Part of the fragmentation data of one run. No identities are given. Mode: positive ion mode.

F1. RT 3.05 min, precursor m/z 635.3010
strong (>30%): 173.0923 263.0978
medium (5-30%): 120.0774 157.0937 170.0642 174.0966 183.0306 185.0917 201.1241 213.0949 215.1272 217.0891 233.0750 235.1033 260.1109 261.1610 298.1311 305.0958 306.1130 316.0928 316.1414 326.1336 370.1537 376.1920 390.1839 418.2179 433.8860 445.1163 445.2055 447.2102 463.2285 464.2164
weak (<5%): 418.1237

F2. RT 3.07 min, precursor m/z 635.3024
strong (>30%): 173.0910 263.0991
medium (5-30%): 120.0591 120.0807 121.0803 130.0664 157.0838 171.0754 173.0589 173.1257 174.0969 185.0936 191.1223 201.1255 215.1432 217.0989 229.1225 235.0651 235.1104 236.1158 260.1215 263.0443 264.0903 270.1179 298.1333 305.1029 316.1503 350.1242 376.1904 418.1771 445.2195 446.2044 463.2224 507.1747
weak (<5%): 213.0605 417.2129

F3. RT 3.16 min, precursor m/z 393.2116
strong (>30%): 120.0803
medium (5-30%): 121.0648 130.0635 143.1177 223.1093
weak (<5%): 129.1000 141.1101 196.0486 214.0923 233.1562

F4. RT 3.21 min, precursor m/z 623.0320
strong (>30%): 477.9898 540.0054 558.0147 623.0316
medium (5-30%): 289.9413 331.9542 351.9622 393.9707 413.9768 415.9738 455.9874 457.9849 475.9935 541.0067
weak (<5%): 269.9371 287.9467 291.9394 329.9540 333.9454 353.9544 395.9633 478.9890

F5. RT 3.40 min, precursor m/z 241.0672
strong (>30%): 172.0862 198.0652 216.0764
medium (5-30%): 145.0730 170.0667 173.0865 199.0665 200.0825 217.0769
weak (<5%): 103.0530 130.0595 157.0665 190.0956 201.0888

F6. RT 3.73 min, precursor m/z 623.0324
strong (>30%): 477.9866 540.0045 558.0162 623.0319
medium (5-30%): 269.9365 289.9420 331.9536 333.9435 351.9603 353.9565 393.9694 413.9756 415.9742 455.9879 457.9828 475.9934 478.9820 541.0085
weak (<5%): 287.9453 291.9337 329.9589 352.9443 373.9626 559.0214

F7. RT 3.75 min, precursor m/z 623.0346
strong (>30%): 477.9893 540.0088 558.0157 623.0319
medium (5-30%): 287.9478 289.9427 331.9520 351.9602 353.9564 373.9667 393.9684 413.9775 415.9703 455.9861 457.9856 475.9922 541.0117
weak (<5%): 269.9329 329.9611 395.9658 478.9805

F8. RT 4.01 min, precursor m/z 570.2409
strong (>30%): 570.2391
medium (5-30%): 552.2354
weak (<5%): 126.0242 148.0048 167.0853 229.1482 249.1577 250.1034 267.1707 279.1783 345.2267 345.2537 349.2472 363.2701 373.2494 381.2677 391.2618 392.2635 399.2822 409.2726 410.2645 427.2916 428.2767 500.2415 506.2201 516.2824 518.2604 534.1749 534.2110 534.2942 535.3083 536.2617 542.2480 552.3002 553.2371 554.2159

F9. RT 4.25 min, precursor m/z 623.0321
strong (>30%): 477.9906 540.0053 623.0322
medium (5-30%): 289.9449 331.9554 351.9586 393.9666 413.9763 415.9698 455.9871 457.9794 475.9928 541.0123 558.0170
weak (<5%): 309.9490 329.9598 353.9568 416.9549 478.9785

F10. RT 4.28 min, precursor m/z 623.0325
strong (>30%): 477.9897 540.0057 558.0179 623.0299
medium (5-30%): 289.9445 331.9536 351.9558 393.9699 413.9756 415.9723 455.9886 457.9856 475.9913 541.0083
weak (<5%): 125.9911 269.9380 287.9451 290.9276 291.9372 311.9461 329.9589 353.9572 395.9647 478.9824 559.0123

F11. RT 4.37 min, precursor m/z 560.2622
strong (>30%): 560.2626
medium (5-30%): 169.9841 175.1472 201.1257 236.0616 255.2054 323.2644 337.2557 524.2426 558.2606
weak (<5%): 107.0836 149.0007 149.1188 187.1353 237.1450 253.1834 279.1369 284.0533 296.2512 321.2494 335.2217 356.1971 362.0361 447.4087 464.9272 522.3242 524.1362 534.1854

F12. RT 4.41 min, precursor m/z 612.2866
strong (>30%): 612.2856
medium (5-30%): 148.0049 256.0193 554.2537 558.2852 594.2877 610.2426
weak (<5%): 152.1108 159.0661 177.1561 195.1060 237.9952 243.1001 253.2095 274.0199 293.1744 304.1680 505.1346 514.0111 538.2737 540.2659 552.1765 554.1833 558.2441 559.2850 560.3074 572.2389 576.2231 576.3005 577.2593 577.3100 578.3021 592.2713 594.2158 595.2775 596.2748

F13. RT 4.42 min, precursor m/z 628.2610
strong (>30%): 321.2493 554.2297 556.1718 574.2205 592.2103 608.2357 610.2709 611.2378 611.2762 612.2781 625.0342
medium (5-30%): 142.0888 258.0691 264.1362 269.1750 270.9675 332.9464 379.2712 471.2460 500.7099 507.1768 536.2155 538.2503 557.1812 558.2694 560.2284 573.2269 575.2112 590.1600 592.3073 593.1769 594.2327 595.2400 597.7418 616.2672 626.2607

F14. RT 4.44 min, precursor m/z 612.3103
strong (>30%): 148.0048 558.2842 559.2859 576.3002 610.2731
medium (5-30%): 220.0234 253.1960 256.0178 288.0921 375.2315 389.2741 405.2828 538.2452 540.2332 540.2782 541.2654 542.2687 543.2924 556.2601 557.2610 558.1423 560.2117 560.3000 571.2378 577.2974 578.1967 578.2571 590.2764 592.1880 592.2757 593.2488 594.3038 595.2767 595.3293 596.2653 610.2026

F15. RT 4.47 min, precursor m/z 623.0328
strong (>30%): 477.9890 540.0064 558.0157 623.0323
medium (5-30%): 289.9414 331.9530 351.9587 393.9698 413.9766 415.9711 455.9871 457.9849 475.9940 541.0106
weak (<5%): 287.9477 290.9269 329.9568 333.9494 353.9550 373.9649 478.9851

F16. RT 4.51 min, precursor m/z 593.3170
strong (>30%): 502.2972 520.3077 521.3123 542.2914 560.3000 578.3126
medium (5-30%): 126.0213 148.0041 236.0597 253.1941 254.1991 264.0905 321.2566 377.2820 395.2977 503.3006 504.2939 522.3113 524.2785 538.3165 539.3209 543.2932 556.3273 558.2603 561.3063 574.3420 576.2687 579.3146
weak (<5%): 281.2282 409.3052

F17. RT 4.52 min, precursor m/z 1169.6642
strong (>30%): 574.3394 596.3229 597.3242
medium (5-30%): 520.3066 538.3214 556.3293 557.3322 575.3429 576.3403 578.3162 598.3242 1169.6714
weak (<5%): 521.3102

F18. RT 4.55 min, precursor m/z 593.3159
strong (>30%): 148.0031 502.2965 520.3079 521.3145 542.2907 560.3026 578.3098
medium (5-30%): 126.0211 236.0569 253.1949 254.1991 264.0903 321.2590 377.2838 395.2924 409.3088 503.2980 504.2988 522.3151 524.2834 538.3176 539.3244 543.2953 556.3306 558.2582 561.3062 574.3382 576.2638 579.3160
weak (<5%): 373.2832 427.3196 435.2883 525.2873 542.1680

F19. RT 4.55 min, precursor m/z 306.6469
strong (>30%): 199.9888 218.0001 238.0019 256.0161
medium (5-30%): 107.0818 120.0562 121.1026 134.1059 135.1234 144.0932 146.1013 149.1174 159.0983 163.9405 163.9683 181.9799 197.1358 198.1474 199.1512 201.9920 210.9957 212.1625 218.9896 219.9904 225.1610 227.1797 231.1658 239.1712 254.2028 257.0161 258.0094 264.1010 271.2011 273.9720 284.0147 286.9740

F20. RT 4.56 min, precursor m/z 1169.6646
strong (>30%): 596.3231
medium (5-30%): 520.3076 538.3273 539.3185 556.3296 557.3322 560.2957 574.3439 575.3425 576.3376 578.3137 579.3137 596.2072 597.3314 598.3205
weak (<5%): 521.3140 540.3138 542.2838 597.2184 618.2997 619.3226

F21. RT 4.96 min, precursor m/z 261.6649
strong (>30%): 126.0202 161.1353
medium (5-30%): 107.0770 108.0098 109.1002 119.0844 121.1016 128.0141 133.0995 135.1146 145.0991 147.1098 149.1294 157.0894 159.0982 159.1198 162.1328 164.1512 171.1193 173.1247 175.1494 176.1428 185.1292 187.1483 188.1468 199.1113 201.1307 201.1669 203.1768 204.1352 213.1670 215.1786 216.1853 241.1917 243.2095 255.2103

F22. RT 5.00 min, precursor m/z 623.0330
strong (>30%): 477.9887 540.0051 558.0170 623.0335
medium (5-30%): 289.9406 291.9398 331.9528 351.9615 393.9700 395.9595 413.9772 415.9744 455.9868 475.9927 478.9846 541.0072
weak (<5%): 269.9384 287.9477 311.9427 349.9657 352.9477 353.9518 373.9635 391.9787 457.9634 494.0054 559.0238

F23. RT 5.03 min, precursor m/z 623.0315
strong (>30%): 477.9905 540.0057 558.0173 623.0339
medium (5-30%): 269.9362 289.9442 290.9304 329.9522 331.9536 333.9503 351.9610 353.9536 393.9716 395.9651 413.9732 415.9709 455.9873 457.9851 475.9933 541.0086
weak (<5%): 245.9419 287.9462 291.9429 373.9631 559.0170

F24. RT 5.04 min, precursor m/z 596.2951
strong (>30%): 596.2921
medium (5-30%): 148.0039 256.0102 542.2838 560.2827 576.2698 578.2888 594.2800
weak (<5%): 199.9966 219.9969 226.0182 237.9965 242.0449 253.2025 256.9568 497.0209 502.1885 522.2334 522.2789 523.3514 540.2688 541.2744 544.3010 558.2779 560.2127 561.2867 576.2288 577.2697 579.2684 580.2852 594.1477

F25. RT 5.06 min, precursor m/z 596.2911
strong (>30%): 596.2948
medium (5-30%): 148.0052 219.9942 256.0168 383.3388 576.2803 578.2772 579.2920 594.2867
weak (<5%): 132.9680 140.0724 147.9806 191.1519 218.0014 233.1941 255.2068 304.9632 381.2410 435.0079 522.1895 524.2977 540.2606 541.2759 542.2716 543.2768 560.2048 560.2766 561.2843 571.2424 577.2650 578.1478 578.2304 580.2907

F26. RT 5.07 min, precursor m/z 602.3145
strong (>30%): 600.2976 602.3113
medium (5-30%): 169.9867 226.0025 599.3074 600.1927
weak (<5%): 130.0551 142.0830 147.9955 184.0607 189.0522 191.0356 211.1423 262.0061 355.1013 543.7725 599.2668

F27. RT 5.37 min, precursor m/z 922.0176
strong (>30%): 922.0197
weak (<5%): 184.0746 199.0134 271.9364 301.1384 387.1418 422.1689 538.2192 789.9995 790.9868

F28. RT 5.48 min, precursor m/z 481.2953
strong (>30%): 184.0732 365.3184
medium (5-30%): 105.0636 107.0799 109.1040 133.1053 143.0790 145.0929 147.1149 149.1281 159.1149 161.1370 171.1201 175.1466 185.0822 187.1469 199.1498 201.1604 213.1654 215.1796 227.1820 229.1933 231.1723 241.1900 253.1918 254.1679 255.2097 259.2103 271.2076 271.2405 281.2256 297.2422 366.3276 383.3295 384.2933 463.2781

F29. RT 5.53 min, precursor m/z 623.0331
strong (>30%): 477.9910 540.0068 558.0146 623.0327
medium (5-30%): 269.9397 287.9481 289.9423 290.9289 331.9500 351.9617 353.9549 393.9694 413.9770 415.9727 455.9842 457.9881 475.9900 478.9927 541.0114
weak (<5%): 291.9348 333.9462 395.9679 416.9630

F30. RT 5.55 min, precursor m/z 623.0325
strong (>30%): 477.9883 540.0060 558.0173 623.0329
medium (5-30%): 289.9437 331.9479 351.9572 373.9626 393.9693 395.9716 413.9762 415.9700 455.9879 457.9857 475.9940 478.9837 541.0096
weak (<5%): 125.9922 245.9379 287.9458 311.9472 333.9510

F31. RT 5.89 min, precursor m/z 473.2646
strong (>30%): 313.2741 433.2317
medium (5-30%): 194.9957 415.2235
weak (<5%): 176.9957

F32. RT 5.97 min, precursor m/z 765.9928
strong (>30%): 104.1059 459.2477 518.3162
medium (5-30%): 184.0403 184.0733 186.0793 460.2430 496.3376 519.3270 520.3179
weak (<5%): 105.1152 262.0652 459.0987 459.1675 542.3392

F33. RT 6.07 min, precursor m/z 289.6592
strong (>30%): 104.1049 184.0730 214.9414 240.0998 252.9577 256.0029 270.9630
medium (5-30%): 107.0897 124.9987 130.9974 135.1116 146.9708 167.0160 181.0273 183.1455 184.0482 192.9633 212.9397 216.9689 224.1048 226.0165 228.9801 232.9494 237.9991 240.9483 241.0925 244.9498 246.9925 253.9893 254.9934 255.9433 257.0016 258.0018 258.0239 262.0459 274.0092

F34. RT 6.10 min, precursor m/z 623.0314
strong (>30%): 477.9887 540.0039 558.0170 623.0311
medium (5-30%): 269.9389 287.9494 289.9446 290.9220 311.9449 329.9584 331.9515 333.9460 351.9614 353.9541 391.9720 393.9699 413.9746 415.9715 455.9856 457.9828 475.9937 478.9893 539.9037 541.0052
weak (<5%): 125.9913 204.9769 352.9450 395.9577 416.9498 559.0248

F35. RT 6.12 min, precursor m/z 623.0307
strong (>30%): 477.9903 540.0070 558.0186 623.0287
medium (5-30%): 204.9700 269.9382 287.9457 289.9388 290.9250 331.9500 351.9646 353.9556 393.9680 413.9753 415.9708 455.9831 457.9760 475.9955 478.9883 541.0071
weak (<5%): 292.9248 391.9824 395.9686

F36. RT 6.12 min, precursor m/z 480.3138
strong (>30%): 104.1069 184.0733
medium (5-30%): 98.9841 124.9981 181.0244 240.0998 308.2874 339.2912 340.2880

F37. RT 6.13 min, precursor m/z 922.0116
strong (>30%): 922.0141
medium (5-30%): 459.2410 485.2475 544.3347
weak (<5%): 104.1040 314.8527 486.2693 502.3283 512.2308 545.3463 789.9897

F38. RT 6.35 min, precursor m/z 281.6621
strong (>30%): 149.0229
medium (5-30%): 125.0006 150.0272 181.0198 184.0691 190.9580 210.9626 240.0937 241.1035
weak (<5%): 98.9795

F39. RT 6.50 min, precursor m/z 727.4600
strong (>30%): 727.4595
weak (<5%): 104.1085 184.0697 248.1975 291.2318 487.2790 641.3506

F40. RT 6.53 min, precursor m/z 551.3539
strong (>30%): 551.3537
medium (5-30%): 184.0723
weak (<5%): 104.1066 125.0005 185.0756 199.0972

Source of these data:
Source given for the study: animalia
MS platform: maXis
Preparation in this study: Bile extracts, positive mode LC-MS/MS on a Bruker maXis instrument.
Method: positive mode LC-MS/MS, maXis
Material: bile
Project: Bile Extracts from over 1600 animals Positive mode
